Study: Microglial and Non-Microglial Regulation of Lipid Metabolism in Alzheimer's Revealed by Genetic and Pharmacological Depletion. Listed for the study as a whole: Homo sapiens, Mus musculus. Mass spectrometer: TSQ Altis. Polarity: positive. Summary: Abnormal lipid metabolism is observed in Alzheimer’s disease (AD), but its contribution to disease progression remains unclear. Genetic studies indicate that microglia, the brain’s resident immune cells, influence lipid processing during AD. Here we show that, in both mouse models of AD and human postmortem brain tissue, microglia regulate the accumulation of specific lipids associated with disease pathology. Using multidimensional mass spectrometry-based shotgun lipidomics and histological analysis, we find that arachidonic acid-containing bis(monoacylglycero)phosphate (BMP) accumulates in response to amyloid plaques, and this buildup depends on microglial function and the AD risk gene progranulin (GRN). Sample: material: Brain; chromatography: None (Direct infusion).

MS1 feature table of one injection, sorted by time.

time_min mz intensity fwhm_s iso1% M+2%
0.37 968.4 3.8e5 32 - -
0.37 618.8 3.8e5 15 - -
0.38 532.3 4.4e5 7 - -
0.38 534.4 4.1e5 40 - -
0.38 514.4 4.0e5 9 - -
0.38 648.6 3.8e5 15 - -
0.38 612.7 4.7e5 19 - -
0.38 565.9 4.0e5 14 - -
0.38 715.8 3.9e5 3 - -
0.39 593.3 6.5e5 13 - -
0.39 558.6 6.4e5 7 - -
0.39 697.7 5.8e5 5 - -
0.39 890.5 5.4e5 8 - -
0.39 555.3 5.0e5 22 - -
0.39 599.2 4.9e5 6 - -
0.39 521.0 4.5e5 5 - -
0.39 515.2 4.5e5 9 - -
0.40 747.5 6.2e5 25 - -
0.40 570.9 4.4e5 7 - -
0.40 507.4 4.0e5 4 - -
0.40 982.6 3.9e5 9 - -
0.41 651.5 5.7e5 7 - -
0.41 661.3 5.6e5 9 - -
0.41 602.9 5.4e5 14 - -
0.41 532.8 4.5e5 6 - -
0.41 556.1 4.1e5 4 - -
0.42 613.2 5.2e5 12 - -
0.43 677.9 4.2e5 12 - -
0.43 577.3 4.7e5 6 - -
0.43 606.8 4.6e5 17 - -
0.43 562.9 4.4e5 20 - -
0.43 959.4 3.9e5 7 - -
0.44 886.5 5.2e5 9 - -
0.44 576.5 4.8e5 13 - -
0.44 592.5 4.7e5 30 - -
0.45 626.9 5.9e5 15 - -
0.45 528.9 5.3e5 9 - -
0.45 521.3 5.2e5 4 - -
0.45 551.6 4.3e5 11 - -
0.45 526.1 4.2e5 14 - -
0.45 720.7 3.9e5 6 - -
0.46 556.7 5.3e5 17 - -
0.46 598.8 4.3e5 6 - -
0.46 967.5 4.3e5 21 - -
0.46 588.9 4.1e5 4 - -
0.46 698.8 4.0e5 4 - -
0.47 657.3 4.4e5 3 - -
0.47 953.1 4.1e5 13 65 -
0.49 804.1 8.0e5 3 - -
0.49 955.9 3.8e5 4 - -
0.49 501.0 3.9e5 4 - -
0.49 747.1 3.8e5 4 - -
0.50 515.3 4.0e5 7 - -
0.50 597.0 4.0e5 29 - -
0.50 697.4 3.9e5 4 - -
0.51 673.7 4.1e5 4 - -
0.52 661.0 4.8e5 7 - -
0.52 543.4 4.4e5 18 - -
0.53 866.5 5.3e5 12 - -
0.53 510.1 4.9e5 11 - -
0.54 559.7 4.8e5 9 - -
0.54 575.2 4.6e5 6 - -
0.54 995.5 3.9e5 14 - -
0.56 758.6 5.4e5 6 - -
0.56 593.0 5.2e5 6 - -
0.56 911.2 4.0e5 7 - -
0.56 655.6 3.9e5 282 - -
0.58 661.4 4.4e5 25 - -
0.58 705.6 3.8e5 9 - -
0.59 640.6 4.2e5 19 - -
0.59 514.9 4.0e5 13 - -
0.59 511.0 3.9e5 11 - -
0.60 517.4 4.0e5 6 - -
0.60 601.0 3.9e5 10 - -
0.61 638.7 3.9e5 4 - -
0.62 530.4 4.3e5 24 - -
0.62 576.9 4.1e5 10 - -
0.64 930.4 4.3e5 16 - -
0.64 839.3 3.9e5 5 - -
0.64 728.3 3.9e5 7 - -
0.64 748.6 4.8e5 4 - -
0.65 617.3 4.7e5 305 - -
0.65 978.2 4.5e5 8 - -
0.65 866.8 4.4e5 13 - -
0.65 565.3 4.3e5 12 - -
0.66 575.5 5.8e5 32 - -
0.66 576.6 4.8e5 7 - -
0.66 520.8 4.6e5 13 - -
0.66 881.5 4.4e5 282 - -
0.66 598.4 3.8e5 18 - -
0.67 543.1 4.1e5 13 - -
0.68 513.4 4.0e5 22 - -
0.69 734.4 3.2e6 6 - -
0.69 669.0 5.2e5 14 - -
0.69 749.9 4.4e5 4 - -
0.69 530.9 4.2e5 10 - -
0.69 749.2 4.1e5 13 - -
0.69 613.1 4.0e5 11 - -
0.69 959.6 3.9e5 8 - -
0.69 957.4 3.8e5 272 81 -
0.69 513.8 4.1e5 8 - -
0.69 958.2 3.8e5 6 - -
0.71 706.6 4.2e5 4 - -
0.73 532.8 4.6e5 11 - -
0.73 728.6 4.4e5 5 - -
0.73 893.1 4.3e5 3 87 -
0.73 559.1 4.1e5 4 - -
0.73 614.7 3.8e5 6 - -
0.74 660.5 4.8e5 20 - -
0.74 641.5 4.3e5 11 - -
0.74 896.0 4.1e5 6 - -
0.74 529.3 6.1e5 17 - -
0.74 658.7 5.1e5 24 - -
0.74 595.5 4.8e5 27 - -
0.74 886.3 4.7e5 271 - -
0.74 599.5 4.4e5 7 - -
0.74 941.5 4.3e5 270 - -
0.74 987.3 4.1e5 9 - -
0.74 635.0 4.0e5 35 - -
0.74 897.2 4.0e5 5 - -
0.74 732.1 3.9e5 5 - -
0.74 884.9 3.9e5 10 - -
0.74 877.4 3.9e5 18 - -
0.75 760.5 5.2e6 7 49 -
0.75 674.3 2.8e6 12 49 -
0.75 593.2 6.5e5 25 - -
0.75 749.4 5.2e5 12 - -
0.75 601.2 4.8e5 12 - -
0.75 828.7 4.5e5 3 - -
0.75 990.3 4.4e5 4 - -
0.75 672.2 4.2e5 17 - -
0.75 935.6 4.0e5 6 - -
0.76 850.6 6.3e5 10 - -
0.76 916.4 4.8e5 10 76 -
0.76 585.7 4.7e5 11 - -
0.76 861.5 4.7e5 265 - -
0.76 911.5 4.5e5 11 66 -
0.76 721.5 4.4e5 16 - -
0.76 671.5 4.3e5 15 - -
0.76 604.9 4.1e5 15 - -
0.76 934.7 4.0e5 5 - -
0.76 587.8 4.0e5 20 - -
0.76 583.6 3.8e5 7 - -
0.77 845.4 5.1e5 262 - -
0.77 589.0 4.9e5 7 - -
0.77 521.1 4.4e5 21 - -
0.77 856.0 4.0e5 6 - -
0.77 698.9 3.8e5 4 - -
0.78 692.0 6.3e5 3 - -
0.78 599.1 5.2e5 8 - -
0.78 880.5 4.6e5 26 - -
0.78 627.2 4.3e5 6 - -
0.79 688.6 5.4e5 7 - -
0.79 613.6 5.3e5 23 - -
0.79 576.4 5.1e5 14 - -
0.79 830.7 4.9e5 9 - -
0.79 600.8 4.2e5 8 - -
0.79 571.0 4.1e5 11 - -
0.79 977.5 3.9e5 273 - -
0.79 949.4 3.9e5 13 - -
0.79 599.9 3.8e5 14 - -
0.79 591.4 5.0e5 24 - -
0.79 575.8 4.4e5 7 - -
0.79 532.3 4.2e5 14 - -
0.79 860.8 3.9e5 3 - -
0.79 578.7 3.9e5 14 - -
0.80 557.0 4.6e5 14 - -
0.80 937.9 3.9e5 4 - -
0.80 518.6 3.9e5 5 - -
0.81 700.5 6.7e5 27 - -
0.81 856.7 4.5e5 11 - -
0.82 565.1 4.7e5 21 - -
0.82 860.0 3.9e5 4 - -
0.84 587.5 4.6e5 45 - -
0.84 559.1 3.9e5 9 - -
0.86 555.6 4.7e5 26 - -
0.86 572.9 4.5e5 4 - -
0.87 687.8 4.4e5 8 - -
0.87 870.1 4.2e5 10 67 -
0.88 529.5 5.2e5 13 - -
0.88 533.3 4.5e5 22 - -
0.88 663.4 4.2e5 263 - -
0.88 703.1 4.2e5 8 - -
0.88 686.0 4.2e5 8 - -
0.89 570.5 5.4e5 13 - -
0.89 847.8 5.4e5 6 - -
0.89 510.3 5.0e5 26 - -
0.89 590.7 5.0e5 9 - -
0.89 656.6 4.6e5 265 - -
0.89 930.6 4.4e5 13 - -
0.89 514.5 4.2e5 24 - -
0.89 555.2 4.0e5 15 - -
0.89 710.4 3.9e5 259 - -
0.89 690.3 3.9e5 6 - -
0.89 966.5 3.9e5 20 - -
0.89 965.4 3.8e5 28 - -
0.90 908.7 6.4e5 5 - -
0.90 846.4 6.3e5 9 - -
0.90 877.5 5.1e5 9 - -
0.90 709.8 4.7e5 7 - -
0.90 900.4 4.6e5 276 - -
0.90 946.5 4.6e5 258 63 -
0.90 550.2 4.5e5 7 - -
0.90 939.5 4.4e5 271 - -
0.90 920.5 4.4e5 270 - -
0.90 647.3 4.3e5 28 - -
0.90 602.5 4.3e5 7 - -
0.90 952.6 4.2e5 253 - -
0.90 971.5 4.0e5 13 - -
0.90 972.5 4.0e5 288 - -
0.90 728.5 3.9e5 266 - -
0.90 788.5 2.6e6 23 - -
0.90 572.5 7.6e5 24 - -
0.90 535.3 7.0e5 12 - -
0.90 550.4 5.9e5 47 - -
0.90 751.5 5.5e5 297 - -
0.90 552.7 5.4e5 4 - -
0.90 631.6 5.4e5 5 - -
0.90 531.0 5.0e5 6 - -
0.90 594.2 4.9e5 9 - -
0.90 588.6 4.8e5 12 - -
0.90 592.6 4.5e5 8 - -
0.90 733.6 4.4e5 8 - -
0.90 615.6 4.3e5 253 - -
0.90 606.5 4.3e5 8 - -
0.90 608.5 4.2e5 249 - -
0.90 614.9 4.2e5 4 - -
0.90 678.4 4.1e5 261 - -
0.91 735.5 1.3e6 7 - -
0.91 754.4 7.8e5 274 - -
0.91 731.5 5.8e5 8 - -
0.91 730.4 5.5e5 5 - -
0.91 554.4 4.7e5 19 - -
0.91 506.7 4.5e5 10 - -
0.91 718.5 4.4e5 292 - -
0.91 648.4 4.3e5 41 - -
0.91 607.4 4.1e5 254 - -
0.91 627.1 4.0e5 6 - -
0.91 721.4 4.0e5 255 - -
0.91 557.7 3.9e5 12 - -
0.91 719.7 3.9e5 250 - -
0.91 863.3 3.9e5 5 - -
0.91 703.6 3.9e5 7 - -
0.92 752.7 6.4e5 4 - -
0.92 746.5 6.3e5 252 - -
0.92 655.2 4.2e5 5 - -
0.92 599.4 4.1e5 10 - -
0.93 901.5 4.1e5 22 - -
0.94 773.5 4.7e5 249 - -
0.94 829.5 4.3e5 261 - -
0.94 661.3 4.0e5 305 - -
0.95 553.3 7.7e5 31 - -
0.95 830.1 6.0e5 250 - -
0.95 585.7 4.1e5 3 - -
0.96 574.5 6.2e5 9 - -
0.96 577.7 5.0e5 4 - -
0.96 934.6 4.1e5 278 - -
0.97 724.0 4.4e5 255 - -
0.97 598.3 3.9e5 4 - -
0.98 749.3 4.5e5 257 - -
0.98 596.4 4.3e5 23 - -
0.98 927.5 3.9e5 251 - -
0.98 604.7 3.8e5 246 - -
0.99 507.1 6.5e5 29 - -
0.99 552.9 4.6e5 5 - -
0.99 597.5 4.6e5 26 - -
0.99 932.4 4.3e5 257 - -
1.00 745.2 3.9e5 253 - -
1.00 966.1 3.8e5 5 - -
1.00 832.7 8.7e5 247 - -
1.00 860.6 4.2e5 247 - -
1.00 846.0 4.2e5 243 - -
5.02 684.5 8.1e5 243 - -
5.02 685.7 6.8e5 244 - -
5.02 683.7 6.0e5 248 - -
5.02 878.6 4.6e5 249 - -
5.02 872.5 4.3e5 252 - -
5.02 659.2 4.2e5 249 - -
5.02 708.7 4.1e5 251 - -
5.03 671.5 5.5e5 246 - -
5.03 859.7 4.3e5 244 - -
5.03 899.2 4.1e5 245 - -
5.03 611.2 4.0e5 259 - -
5.03 924.4 3.9e5 254 - -
5.04 609.3 5.3e5 248 - -
5.04 638.3 4.6e5 251 - -
5.04 635.4 4.5e5 253 - -
5.04 709.1 3.9e5 249 - -
5.04 929.6 3.9e5 260 - -
5.06 621.2 3.9e5 16 - -
5.06 914.0 3.9e5 249 - -
5.06 645.3 3.8e5 260 - -
5.07 864.0 4.9e5 4 - -
5.07 615.4 4.0e5 7 - -
5.07 989.8 3.9e5 248 - -
5.08 667.4 5.3e5 259 - -
5.08 889.8 5.2e5 259 - -
5.08 634.9 4.0e5 3 - -
5.10 958.6 4.7e5 275 - -
5.10 956.3 4.5e5 260 - -
5.10 697.6 3.9e5 265 - -
5.10 903.5 3.9e5 292 - -
5.10 600.9 3.9e5 249 - -
5.11 758.7 4.2e5 248 - -
5.11 648.8 4.0e5 34 - -
5.11 685.0 3.8e5 250 - -
5.12 672.8 4.3e5 14 - -
5.12 735.1 4.1e5 10 - -
5.12 897.5 4.1e5 253 - -
5.12 858.8 4.0e5 17 - -
5.12 968.3 3.9e5 20 - -
5.14 647.3 4.5e5 30 - -
5.14 700.0 4.2e5 5 - -
5.15 895.0 5.5e5 9 86 -
5.15 601.3 4.6e5 264 - -
5.15 894.5 4.3e5 255 - -
5.15 628.6 4.1e5 276 - -
5.15 665.4 4.1e5 10 - -
5.15 887.2 4.1e5 21 - -
5.16 803.6 4.8e5 7 - -
5.16 603.8 4.1e5 5 - -
5.18 679.1 5.0e5 10 - -
5.18 641.3 4.8e5 9 - -
5.18 698.2 4.6e5 256 - -
5.18 946.0 4.5e5 9 80 -
5.18 994.5 4.5e5 264 78 -
5.18 733.2 4.4e5 6 - -
5.18 948.5 4.0e5 269 - -
5.19 847.9 5.6e5 8 - -
5.19 613.3 4.8e5 258 - -
5.19 978.4 4.3e5 270 - -
5.19 899.2 4.3e5 10 - -
5.19 690.1 4.2e5 13 - -
5.19 888.3 3.9e5 6 - -
5.19 659.2 3.9e5 6 - -
5.20 619.4 8.8e5 3 37 -
5.20 774.7 6.6e5 7 - -
5.20 866.4 5.7e5 280 - -
5.20 620.7 5.6e5 10 - -
5.20 734.2 4.6e5 12 - -
5.20 625.0 4.5e5 30 - -
5.20 615.2 4.5e5 15 - -
5.20 885.4 4.4e5 276 - -
5.20 730.5 4.3e5 287 - -
5.20 621.9 4.1e5 8 - -
5.20 969.5 3.8e5 262 93 -
5.22 868.7 5.6e5 11 - -
5.22 710.4 4.1e5 7 - -
5.22 957.5 4.0e5 32 - -
5.22 873.2 3.8e5 18 - -
5.23 651.0 4.6e5 8 - -
5.23 675.1 4.0e5 21 - -
5.24 928.5 4.2e5 279 - -
5.24 858.0 4.1e5 3 - -
5.26 896.5 5.7e5 29 - -
5.26 715.4 5.0e5 22 - -
5.26 892.9 4.1e5 24 - -
5.26 830.8 4.0e5 10 - -
5.27 864.6 4.7e5 6 - -
5.27 611.6 4.3e5 28 - -
5.27 860.1 4.2e5 8 - -
5.27 931.3 3.9e5 16 - -
5.27 666.5 3.9e5 45 - -
5.28 669.5 1.1e6 5 - -
5.28 679.4 6.4e5 29 - -
5.28 668.4 5.0e5 17 - -
5.28 971.1 4.4e5 267 - -
5.28 671.1 4.4e5 14 - -
5.28 918.4 4.2e5 302 - -
5.28 758.7 4.0e5 9 59 -
5.28 896.0 3.9e5 10 - -
5.28 855.9 3.9e5 6 - -
5.30 902.6 7.2e5 6 84 -
5.30 802.2 5.9e5 10 - -
5.30 619.0 4.6e5 258 - -
5.30 914.7 4.0e5 7 - -
5.30 710.0 3.9e5 13 - -
5.31 886.5 5.2e5 56 - -
5.31 885.5 4.5e5 40 - -
5.31 883.4 4.3e5 279 - -
5.31 655.2 3.9e5 42 - -
5.31 949.5 3.9e5 272 - -
5.32 929.9 4.9e5 26 - -
5.32 605.2 4.8e5 26 - -
5.32 923.5 4.3e5 275 - -
5.32 638.9 4.0e5 25 - -
5.32 922.5 3.9e5 18 - -
5.32 929.0 3.8e5 21 - -
5.34 705.2 7.1e5 3 58 -
5.34 704.3 6.6e5 19 - -
5.34 706.6 5.3e5 7 - -
5.34 707.5 5.1e5 274 - -
5.34 829.5 4.5e5 35 - -
5.34 608.9 4.2e5 21 - -
5.34 988.4 4.0e5 13 - -
5.34 613.6 3.9e5 12 - -
5.35 663.1 5.0e5 25 - -
5.35 662.5 4.8e5 10 - -
5.35 603.0 4.5e5 19 - -
5.35 905.6 4.2e5 274 - -
